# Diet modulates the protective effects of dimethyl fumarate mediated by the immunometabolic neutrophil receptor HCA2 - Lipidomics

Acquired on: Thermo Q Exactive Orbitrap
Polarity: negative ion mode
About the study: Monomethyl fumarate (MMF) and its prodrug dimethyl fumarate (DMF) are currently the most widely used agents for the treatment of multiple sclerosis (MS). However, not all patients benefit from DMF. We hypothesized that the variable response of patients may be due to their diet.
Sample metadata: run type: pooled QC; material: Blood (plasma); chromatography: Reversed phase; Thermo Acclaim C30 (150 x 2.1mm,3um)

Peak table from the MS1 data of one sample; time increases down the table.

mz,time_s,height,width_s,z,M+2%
1204.7733,1998,3.5e4,132,-,-
878.8504,1998,3.0e4,48,-,-
686.4260,2002,2.5e5,426,1,-
676.3971,2002,2.4e5,469,1,-
732.4600,2002,1.3e5,447,-,-
706.4265,2002,7.2e4,463,-,-
788.5226,2002,7.2e4,68,-,-
672.4462,2002,6.4e4,46,-,-
690.4491,2002,5.6e4,119,-,-
694.3998,2002,5.3e4,316,-,-
672.4119,2002,4.3e4,63,-,-
929.8188,2002,3.0e4,27,-,-
662.3819,2002,2.9e4,106,-,-
428.0698,2004,6.4e4,239,-,-
827.5863,2004,3.3e4,216,-,-
770.8641,2006,2.8e4,97,-,-
1147.8140,2009,3.0e4,189,-,-
707.8240,2014,3.3e4,69,-,-
1056.7807,2016,3.1e4,163,-,-
930.8356,2017,2.8e4,73,-,-
1041.0402,2018,2.8e4,250,-,-
1065.8129,2020,4.4e4,203,-,-
997.8281,2020,4.3e4,159,-,-
812.6039,2022,2.7e4,49,-,-
1258.7447,2029,3.8e4,65,-,-
1215.8007,2029,2.9e4,146,-,-
1022.7982,2034,3.2e4,124,-,-
1272.7603,2034,3.0e4,135,-,-
718.4452,2035,2.8e4,37,-,-
1008.7814,2035,2.7e4,20,-,-
774.7965,2038,4.1e4,329,-,-
1540.7203,2038,2.9e4,62,-,-
867.8569,2043,2.9e4,37,-,-
1285.7623,2046,2.8e4,33,-,-
719.8614,2054,2.8e4,11,-,-
640.3344,2058,3.2e4,43,-,-
649.3688,2059,6.7e4,322,-,-
679.3973,2059,4.0e4,359,-,-
929.8180,2068,4.0e4,140,-,-
978.7596,2068,3.6e4,330,-,-
